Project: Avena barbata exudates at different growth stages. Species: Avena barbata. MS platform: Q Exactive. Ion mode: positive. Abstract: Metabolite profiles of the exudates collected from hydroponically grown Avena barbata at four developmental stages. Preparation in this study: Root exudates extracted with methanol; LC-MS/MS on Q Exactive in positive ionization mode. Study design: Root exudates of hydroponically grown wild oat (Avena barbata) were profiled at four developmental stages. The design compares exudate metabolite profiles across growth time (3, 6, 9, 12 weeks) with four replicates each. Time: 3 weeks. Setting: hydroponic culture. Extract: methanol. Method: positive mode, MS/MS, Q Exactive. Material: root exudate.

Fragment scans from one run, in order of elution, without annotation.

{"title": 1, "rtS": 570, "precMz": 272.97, "mz_array": [126.8808, 164.9207, 184.9567, 192.8267, 203.0334, 213.0981, 214.0918, 256.1302, 272.9703], "intensity_array": [43, 39, 42, 38, 90, 38, 73, 66, 999]}

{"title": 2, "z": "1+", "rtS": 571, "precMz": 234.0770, "mz_array": [85.0406, 88.0225, 112.0739, 144.9935, 145.9969, 163.0044, 171.0274, 173.0816, 179.1071, 210.9006, 217.1071, 234.0779], "intensity_array": [11, 12, 181, 644, 13, 12, 10, 24, 10, 7, 90, 999]}

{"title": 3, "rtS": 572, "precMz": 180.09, "mz_array": [85.0293, 98.9761, 116.9865, 120.0662, 134.9969, 140.0024, 153.0075, 158.0129, 162.0764, 176.0236, 180.0870], "intensity_array": [20, 999, 984, 29, 668, 97, 67, 136, 13, 13, 25]}

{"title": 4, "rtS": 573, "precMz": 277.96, "mz_array": [57.0710, 104.9930, 149.0238, 157.0500, 158.9971, 177.0076, 203.0918, 205.0867, 219.0184, 277.9571], "intensity_array": [45, 999, 370, 131, 44, 16, 10, 13, 31, 15]}

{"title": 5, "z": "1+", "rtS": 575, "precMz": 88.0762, "mz_array": [70.0661, 71.0694, 72.0455, 72.0818, 88.0766], "intensity_array": [244, 9, 69, 411, 999]}

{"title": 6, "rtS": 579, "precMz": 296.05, "mz_array": [58.9209, 59.0504, 70.0651, 88.0766, 89.8919, 148.9950, 184.0199, 232.9656, 240.0631, 240.0834, 250.9894, 269.0346, 272.9137, 291.9837], "intensity_array": [37, 31, 30, 142, 31, 39, 999, 63, 34, 438, 434, 303, 65, 91]}

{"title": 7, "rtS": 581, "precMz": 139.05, "mz_array": [56.9659, 71.9528, 74.0975, 93.0456, 95.0612, 98.9761, 116.9865, 121.0402, 134.9970, 139.0506], "intensity_array": [77, 41, 17, 19, 48, 985, 999, 257, 716, 504]}

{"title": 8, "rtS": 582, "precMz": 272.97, "mz_array": [98.9766, 127.0389, 127.9948, 203.0329, 259.7074, 272.9709], "intensity_array": [39, 39, 37, 77, 38, 999]}

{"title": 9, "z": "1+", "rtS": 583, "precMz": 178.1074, "mz_array": [58.0662, 59.0503, 73.0295, 74.0611, 88.0226, 88.0765, 102.0921, 114.0921, 118.0868, 132.1024, 133.1059, 149.0241, 150.0274, 160.0978, 178.1080], "intensity_array": [7, 10, 11, 7, 126, 33, 10, 72, 60, 642, 27, 79, 10, 14, 999]}

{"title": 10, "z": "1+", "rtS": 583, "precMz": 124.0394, "mz_array": [69.0539, 80.0505, 81.9464, 96.0451, 96.1210, 101.0091, 111.0212, 115.9808, 119.0196, 120.0206, 124.0399], "intensity_array": [5, 31, 6, 14, 6, 53, 70, 8, 447, 53, 999]}

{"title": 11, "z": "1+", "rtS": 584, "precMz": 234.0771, "mz_array": [88.0227, 112.0740, 137.0716, 144.9935, 168.0665, 171.0268, 173.0817, 179.0824, 179.1078, 197.0924, 198.0961, 206.1038, 210.9007, 215.1031, 216.1055, 216.1600, 217.1079, 234.0781], "intensity_array": [35, 174, 49, 685, 10, 15, 31, 42, 14, 56, 10, 11, 10, 102, 16, 41, 144, 999]}

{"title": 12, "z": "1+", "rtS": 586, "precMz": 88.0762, "mz_array": [70.0661, 72.0454, 72.0818, 88.0766], "intensity_array": [262, 66, 427, 999]}

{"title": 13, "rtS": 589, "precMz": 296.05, "mz_array": [55.0036, 67.9258, 88.0767, 158.9976, 184.0198, 240.0820, 250.9894, 269.0359, 273.9749], "intensity_array": [38, 39, 177, 64, 999, 590, 444, 252, 64]}

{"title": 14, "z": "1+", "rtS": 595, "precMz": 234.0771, "mz_array": [86.0610, 87.0450, 112.0740, 144.9935, 152.0717, 163.0042, 168.0661, 171.0271, 173.0818, 180.0662, 198.0771, 217.1075, 234.0779], "intensity_array": [43, 14, 164, 676, 12, 17, 17, 16, 8, 18, 35, 50, 999]}

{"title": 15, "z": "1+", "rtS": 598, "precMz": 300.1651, "mz_array": [57.0710, 89.0606, 130.9389, 132.0657, 133.0860, 153.0146, 180.9787, 187.0015, 188.0040, 188.9976, 212.0956, 243.0645, 258.9972, 276.9791, 277.0064, 283.1761, 295.9593, 300.1664], "intensity_array": [39, 53, 399, 37, 49, 50, 226, 999, 64, 52, 166, 147, 42, 49, 44, 182, 37, 190]}

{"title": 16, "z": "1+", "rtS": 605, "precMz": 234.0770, "mz_array": [88.0223, 112.0740, 144.9935, 163.0042, 171.0270, 173.0821, 217.1080, 234.0778], "intensity_array": [8, 162, 684, 20, 32, 14, 60, 999]}

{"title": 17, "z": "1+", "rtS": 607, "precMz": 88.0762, "mz_array": [70.0662, 72.0454, 72.0818, 88.0766], "intensity_array": [251, 76, 431, 999]}

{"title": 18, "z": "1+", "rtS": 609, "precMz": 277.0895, "mz_array": [104.9931, 146.0218, 155.0320, 157.0502, 203.0934, 277.0903], "intensity_array": [220, 139, 7, 108, 9, 999]}

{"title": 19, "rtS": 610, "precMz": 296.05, "mz_array": [78.0476, 87.0452, 88.0766, 116.1101, 177.0082, 184.0199, 192.8096, 223.9782, 232.9651, 240.0821, 241.9882, 250.9892, 269.0343, 273.9733, 291.9845], "intensity_array": [34, 43, 72, 36, 37, 999, 44, 54, 45, 547, 54, 581, 294, 72, 88]}

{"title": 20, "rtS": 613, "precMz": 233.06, "mz_array": [72.0819, 112.0740, 133.0612, 144.9935, 163.0033, 173.0821, 215.1029, 217.1074, 233.0638], "intensity_array": [82, 118, 83, 454, 6, 6, 14, 36, 999]}

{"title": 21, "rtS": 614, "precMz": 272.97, "mz_array": [98.9765, 134.9973, 203.0331, 212.8360, 214.0908, 233.0643, 256.1291, 272.9707], "intensity_array": [38, 44, 141, 37, 42, 85, 238, 999]}

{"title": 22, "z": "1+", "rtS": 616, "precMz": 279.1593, "mz_array": [57.0710, 98.9763, 104.9930, 146.0218, 149.0239, 150.0274, 158.9970, 167.0346, 177.0077, 183.0748, 205.0868, 219.0187, 237.0286], "intensity_array": [100, 37, 46, 48, 999, 56, 228, 11, 227, 32, 32, 94, 27]}

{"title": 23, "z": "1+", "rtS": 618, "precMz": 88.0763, "mz_array": [70.0661, 71.0694, 72.0454, 72.0818, 88.0766], "intensity_array": [245, 9, 85, 437, 999]}

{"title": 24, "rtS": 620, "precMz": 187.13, "mz_array": [70.0662, 71.0695, 83.0863, 88.0225, 104.9930, 116.0713, 187.1269], "intensity_array": [999, 31, 16, 117, 38, 39, 148]}

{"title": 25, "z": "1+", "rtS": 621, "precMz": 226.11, "mz_array": [56.0506, 60.0455, 74.0611, 90.0559, 107.0499, 114.9621, 147.0449, 162.0054, 173.1335, 184.8885, 190.0871, 196.0113, 208.0594, 208.0965, 226.1079], "intensity_array": [24, 999, 12, 113, 49, 74, 18, 13, 14, 10, 23, 12, 11, 21, 370]}

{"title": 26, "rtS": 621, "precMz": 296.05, "mz_array": [51.0707, 56.9720, 88.0766, 158.9971, 184.0195, 223.9776, 240.0827, 241.9886, 250.9885, 269.0355, 273.0040, 277.1498, 285.0441, 296.0461], "intensity_array": [16, 16, 27, 48, 247, 99, 106, 80, 999, 571, 72, 23, 30, 28]}

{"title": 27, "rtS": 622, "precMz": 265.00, "mz_array": [80.9485, 182.0582, 196.9658, 223.9776, 237.9940, 241.9882, 251.9842, 256.0040], "intensity_array": [26, 24, 14, 435, 20, 999, 15, 355]}

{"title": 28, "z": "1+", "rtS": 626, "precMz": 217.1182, "mz_array": [60.0456, 70.0662, 71.0695, 84.0453, 89.0606, 106.0506, 111.0449, 116.0715, 129.0551, 130.0325, 130.0508, 134.8866, 142.0505, 155.0707, 159.0769, 173.0814, 199.0722, 217.1220], "intensity_array": [18, 999, 18, 120, 20, 242, 57, 20, 19, 18, 50, 17, 36, 112, 53, 156, 64, 493]}

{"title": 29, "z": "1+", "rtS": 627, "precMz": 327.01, "mz_array": [98.9850, 116.9953, 174.9926, 223.1091, 251.0009, 290.1226, 291.1269, 308.1338, 327.0067], "intensity_array": [999, 34, 575, 10, 204, 85, 31, 35, 13]}

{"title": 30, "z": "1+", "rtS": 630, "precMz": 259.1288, "mz_array": [70.0661, 72.0818, 84.0452, 84.0815, 96.0816, 102.0557, 112.0637, 112.1003, 116.0714, 130.0868, 141.1391, 144.0658, 146.0817, 158.0822, 184.0971, 215.1399, 241.0827, 259.1297], "intensity_array": [52, 37, 47, 32, 117, 51, 41, 78, 80, 56, 66, 103, 175, 58, 99, 70, 38, 999]}

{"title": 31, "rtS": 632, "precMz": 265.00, "mz_array": [136.0620, 196.9664, 214.9775, 223.9776, 237.9938, 241.9882, 256.0039], "intensity_array": [15, 20, 16, 430, 24, 999, 336]}

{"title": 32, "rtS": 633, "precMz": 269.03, "mz_array": [60.0454, 66.0851, 68.9120, 89.0606, 95.9577, 103.0394, 110.0721, 136.0621, 136.0768, 176.0731, 177.0538, 182.0818, 212.0958, 223.1089, 223.9776, 225.0418, 241.9893, 250.9886], "intensity_array": [111, 25, 25, 40, 31, 46, 147, 105, 28, 29, 41, 304, 209, 134, 129, 29, 184, 999]}

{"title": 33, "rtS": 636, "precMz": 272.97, "mz_array": [54.9153, 84.0449, 98.0625, 105.8707, 110.9873, 175.9245, 203.0333, 233.0632, 256.1322, 268.9409, 272.9706], "intensity_array": [27, 35, 36, 33, 33, 34, 71, 59, 62, 48, 999]}

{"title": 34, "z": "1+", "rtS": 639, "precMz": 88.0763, "mz_array": [70.0662, 72.0454, 72.0818, 88.0766], "intensity_array": [247, 70, 206, 999]}

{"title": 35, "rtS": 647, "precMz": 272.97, "mz_array": [203.0337, 208.9180, 231.0654, 267.3147, 272.9707], "intensity_array": [59, 32, 57, 28, 999]}

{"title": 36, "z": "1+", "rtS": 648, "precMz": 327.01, "mz_array": [98.9850, 174.9927, 251.0009, 272.1141, 290.1249, 291.1283, 308.1346, 327.0089], "intensity_array": [999, 472, 189, 16, 146, 37, 74, 33]}

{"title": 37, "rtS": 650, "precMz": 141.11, "mz_array": [56.9659, 58.0662, 70.0661, 71.0615, 85.0770, 95.0863, 97.0768, 98.0721, 98.9762, 99.9794, 112.0877, 113.0909, 116.9866, 117.9900, 119.0195, 134.9970, 136.0005, 141.1140], "intensity_array": [32, 60, 19, 41, 239, 19, 20, 154, 206, 40, 491, 24, 251, 47, 50, 208, 47, 999]}

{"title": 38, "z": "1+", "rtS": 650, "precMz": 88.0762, "mz_array": [70.0662, 72.0454, 72.0818, 88.0766], "intensity_array": [245, 75, 280, 999]}

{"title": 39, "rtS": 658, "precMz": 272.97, "mz_array": [59.9513, 64.9226, 203.0328, 256.1302, 272.9702], "intensity_array": [21, 21, 45, 44, 999]}

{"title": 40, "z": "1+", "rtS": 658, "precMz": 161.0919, "mz_array": [70.0657, 72.0454, 72.0818, 88.0767, 90.0558, 107.0815, 115.0870, 120.9797, 143.0816, 161.0926], "intensity_array": [43, 60, 54, 57, 999, 42, 187, 68, 55, 783]}

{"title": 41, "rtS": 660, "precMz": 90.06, "mz_array": [60.0455, 72.0453, 72.0818, 73.0851], "intensity_array": [14, 153, 999, 72]}

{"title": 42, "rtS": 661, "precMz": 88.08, "mz_array": [70.0661, 72.0454, 72.0818, 88.0766], "intensity_array": [231, 61, 357, 999]}

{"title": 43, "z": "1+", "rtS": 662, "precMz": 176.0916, "mz_array": [70.0661, 74.0611, 86.0609, 87.0449, 90.0558, 98.0609, 112.0763, 113.0798, 116.0713, 118.0869, 129.1049, 132.0662, 134.0197, 140.0710, 141.0747, 149.0238, 158.0815, 176.0923], "intensity_array": [229, 219, 157, 649, 351, 179, 455, 45, 96, 832, 186, 80, 39, 999, 85, 630, 156, 859]}

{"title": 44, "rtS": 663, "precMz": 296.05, "mz_array": [76.0298, 88.0767, 134.0193, 168.1866, 171.2152, 184.0198, 223.9775, 240.0821, 250.9889, 269.0352, 277.1481], "intensity_array": [39, 219, 71, 40, 48, 999, 68, 466, 340, 342, 105]}

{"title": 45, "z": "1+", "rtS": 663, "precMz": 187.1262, "mz_array": [70.0660, 83.0865, 88.0224, 98.9761, 104.9930, 105.0490, 116.0712, 116.9865, 128.0025, 130.9392, 134.9968, 142.0688, 146.0130, 161.0131, 163.0185, 164.0236, 182.0337, 187.1269], "intensity_array": [16, 122, 928, 154, 594, 40, 26, 142, 13, 13, 122, 46, 19, 22, 13, 208, 85, 999]}

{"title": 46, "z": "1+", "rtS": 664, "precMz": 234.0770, "mz_array": [88.0223, 101.0605, 112.0740, 130.0507, 144.9934, 145.9969, 163.0034, 164.0236, 171.0274, 173.0809, 174.0763, 194.0286, 200.0916, 217.1077, 234.0777], "intensity_array": [22, 10, 163, 8, 656, 19, 7, 7, 55, 19, 47, 8, 11, 83, 999]}

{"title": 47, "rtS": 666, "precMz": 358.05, "mz_array": [71.9303, 72.9380, 114.9359, 128.9877, 155.9984, 161.0969, 169.9904, 170.0140, 174.0091, 191.1072, 213.0328, 224.0606, 242.0349, 268.0516, 296.0458, 314.0568, 315.0596, 358.0474], "intensity_array": [18, 27, 17, 17, 139, 33, 40, 16, 82, 286, 32, 15, 41, 147, 29, 999, 107, 218]}

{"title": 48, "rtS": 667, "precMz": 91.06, "mz_array": [65.0398, 69.9892, 72.0818, 73.0852, 74.0976, 91.0595], "intensity_array": [135, 94, 999, 870, 135, 457]}

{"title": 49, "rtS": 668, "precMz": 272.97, "mz_array": [97.1181, 102.8928, 104.9264, 203.0327, 209.0089, 212.0965, 212.8374, 232.0256, 250.0356, 256.1297, 272.9709], "intensity_array": [55, 43, 54, 79, 72, 56, 58, 333, 316, 68, 999]}

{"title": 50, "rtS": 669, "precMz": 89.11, "mz_array": [70.0662, 72.0454, 72.0818, 73.0851], "intensity_array": [123, 176, 999, 15]}

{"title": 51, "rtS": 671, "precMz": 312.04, "mz_array": [62.0612, 63.0646, 91.0551, 134.0195, 149.0239, 250.9888, 285.0314, 289.9516], "intensity_array": [999, 16, 228, 18, 128, 26, 19, 44]}

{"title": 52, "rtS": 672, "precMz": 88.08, "mz_array": [70.0662, 72.0454, 72.0818, 88.0766], "intensity_array": [245, 65, 318, 999]}

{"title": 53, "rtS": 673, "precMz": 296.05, "mz_array": [64.9506, 88.0768, 88.0903, 134.0195, 184.0200, 193.0974, 199.8304, 200.2113, 240.0828, 250.9893, 269.0360, 277.1481, 291.9843], "intensity_array": [35, 180, 41, 48, 999, 64, 49, 44, 563, 475, 329, 172, 47]}

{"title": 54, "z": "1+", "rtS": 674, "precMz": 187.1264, "mz_array": [55.0551, 72.0816, 83.0864, 88.0224, 89.0258, 98.9759, 104.9930, 105.0485, 116.9867, 130.9389, 134.9969, 142.0688, 146.9186, 163.0183, 164.0233, 177.8670, 182.0344, 187.1268], "intensity_array": [13, 19, 108, 819, 21, 24, 839, 14, 20, 13, 19, 51, 12, 18, 45, 11, 14, 999]}

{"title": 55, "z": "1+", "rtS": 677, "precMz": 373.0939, "mz_array": [59.0615, 60.0566, 62.0611, 81.9537, 124.8343, 141.9930, 148.0389, 159.1398, 285.0301, 312.0417, 330.9196], "intensity_array": [15, 19, 999, 15, 14, 18, 16, 15, 62, 93, 125]}

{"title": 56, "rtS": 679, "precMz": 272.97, "mz_array": [60.0568, 68.9431, 130.0504, 188.9835, 203.0332, 207.0299, 212.0955, 213.0988, 214.0920, 233.0645, 241.0741, 272.9704], "intensity_array": [61, 53, 55, 88, 216, 88, 231, 377, 375, 61, 68, 999]}

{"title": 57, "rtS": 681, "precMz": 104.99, "mz_array": [58.0662, 60.0819, 70.0662, 88.0765], "intensity_array": [673, 401, 692, 999]}

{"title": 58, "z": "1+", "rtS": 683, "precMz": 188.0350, "mz_array": [61.0676, 66.9680, 83.0865, 88.0224, 89.0257, 96.0062, 99.9826, 104.9930, 105.0489, 109.1028, 124.0375, 129.0192, 142.0692, 142.9780, 149.9239, 150.0078, 171.0085, 188.0358], "intensity_array": [11, 11, 62, 537, 20, 131, 11, 243, 12, 16, 559, 15, 27, 13, 12, 48, 17, 999]}

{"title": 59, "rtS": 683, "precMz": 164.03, "mz_array": [57.0710, 62.9828, 89.0607, 101.0091, 105.0343, 119.0195, 119.9797, 120.0038, 122.9427, 124.0248, 137.0300, 140.9523, 141.9927, 142.0354, 160.0461, 164.0298], "intensity_array": [12, 325, 10, 50, 40, 275, 20, 761, 11, 95, 61, 12, 37, 999, 205, 586]}

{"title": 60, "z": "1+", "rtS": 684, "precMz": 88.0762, "mz_array": [70.0661, 72.0454, 72.0818, 88.0766], "intensity_array": [236, 77, 237, 999]}

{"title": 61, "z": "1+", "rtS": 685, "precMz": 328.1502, "mz_array": [98.9849, 114.0556, 169.0982, 174.9926, 176.9897, 183.1130, 185.0923, 196.0719, 210.1243, 227.1032, 228.1066, 238.1192, 251.0011, 252.9978, 282.1467, 286.1406, 310.1310, 328.1510], "intensity_array": [316, 70, 6, 127, 42, 23, 24, 40, 28, 504, 30, 17, 31, 45, 32, 27, 24, 999]}

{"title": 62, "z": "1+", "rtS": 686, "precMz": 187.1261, "mz_array": [55.0553, 57.0710, 83.0864, 88.0224, 89.0257, 96.0062, 98.0967, 104.9930, 105.0487, 124.0374, 142.0689, 143.0132, 171.0095, 187.1268], "intensity_array": [14, 10, 116, 870, 14, 64, 12, 515, 20, 354, 59, 14, 11, 999]}

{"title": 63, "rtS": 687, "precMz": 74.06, "mz_array": [56.0506, 57.0346, 74.0610], "intensity_array": [999, 343, 920]}

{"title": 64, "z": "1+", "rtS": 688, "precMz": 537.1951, "mz_array": [86.0973, 104.1077, 221.0191, 280.0928, 281.0954, 299.0612, 537.1965], "intensity_array": [31, 276, 295, 999, 45, 11, 494]}

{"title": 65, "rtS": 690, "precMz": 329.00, "mz_array": [98.9850, 104.9929, 114.0557, 174.9927, 175.9967, 176.9896, 183.1134, 196.0721, 210.1247, 212.8426, 227.1033, 228.1071, 238.1205, 251.0007, 252.9981, 283.0875, 301.0968, 310.1297], "intensity_array": [999, 19, 60, 452, 13, 242, 16, 36, 19, 11, 451, 83, 14, 96, 181, 17, 11, 18]}

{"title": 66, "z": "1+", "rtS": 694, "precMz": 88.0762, "mz_array": [70.0662, 71.0694, 72.0454, 72.0818, 88.0766], "intensity_array": [231, 10, 67, 190, 999]}

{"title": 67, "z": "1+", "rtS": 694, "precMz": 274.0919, "mz_array": [84.0454, 97.0292, 109.0294, 127.0396, 130.0504, 142.0505, 192.0664, 203.0329, 203.1027, 210.0766, 214.0918, 226.0716, 238.0717, 239.0747, 256.0824, 256.1273, 257.0864, 274.0931], "intensity_array": [43, 500, 24, 28, 999, 166, 117, 74, 25, 25, 121, 423, 948, 104, 486, 27, 30, 289]}

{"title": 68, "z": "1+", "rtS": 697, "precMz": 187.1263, "mz_array": [59.9913, 83.0865, 88.0225, 89.0260, 104.9931, 105.0489, 124.0375, 128.0708, 130.9388, 134.8905, 141.1024, 142.0686, 163.0184, 170.0822, 181.0287, 187.1269], "intensity_array": [13, 123, 870, 12, 664, 15, 99, 19, 10, 9, 56, 25, 14, 14, 14, 999]}

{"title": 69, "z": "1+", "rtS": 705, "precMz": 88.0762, "mz_array": [70.0661, 71.0694, 72.0454, 72.0817, 88.0765], "intensity_array": [261, 5, 76, 242, 999]}

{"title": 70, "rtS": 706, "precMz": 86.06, "mz_array": [53.0033, 58.0662, 68.0505, 69.0345, 70.0377, 86.0609], "intensity_array": [47, 16, 46, 999, 17, 465]}

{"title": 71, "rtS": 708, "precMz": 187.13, "mz_array": [55.0552, 62.9830, 69.9898, 72.0819, 83.0865, 88.0224, 89.0258, 104.9930, 105.0484, 124.0370, 130.9388, 138.0055, 142.0688, 163.0186, 164.0229, 173.0614, 181.0292, 187.1269], "intensity_array": [11, 19, 11, 11, 112, 726, 13, 669, 13, 14, 15, 10, 46, 11, 13, 10, 13, 999]}

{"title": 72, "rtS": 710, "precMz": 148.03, "mz_array": [50.0674, 62.9830, 65.0398, 73.0658, 98.8965, 121.0290, 123.9644], "intensity_array": [45, 75, 87, 77, 62, 999, 92]}

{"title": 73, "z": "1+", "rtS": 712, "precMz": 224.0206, "mz_array": [61.0819, 73.0294, 86.0607, 98.9767, 112.9231, 116.9858, 132.8564, 134.9971, 142.0182, 149.0237, 150.0269, 160.0288, 177.0556, 178.0391, 183.0447, 188.0926, 206.1029, 224.0218], "intensity_array": [32, 44, 54, 35, 37, 43, 31, 41, 132, 330, 36, 999, 77, 710, 52, 158, 374, 390]}

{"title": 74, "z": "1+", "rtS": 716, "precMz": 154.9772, "mz_array": [58.0662, 59.0740, 69.9621, 71.9527, 85.0770, 95.0612, 109.1022, 110.9882, 112.0877, 113.9518, 131.9620, 149.9725, 154.9778], "intensity_array": [33, 25, 56, 11, 38, 105, 10, 14, 26, 14, 630, 999, 89]}
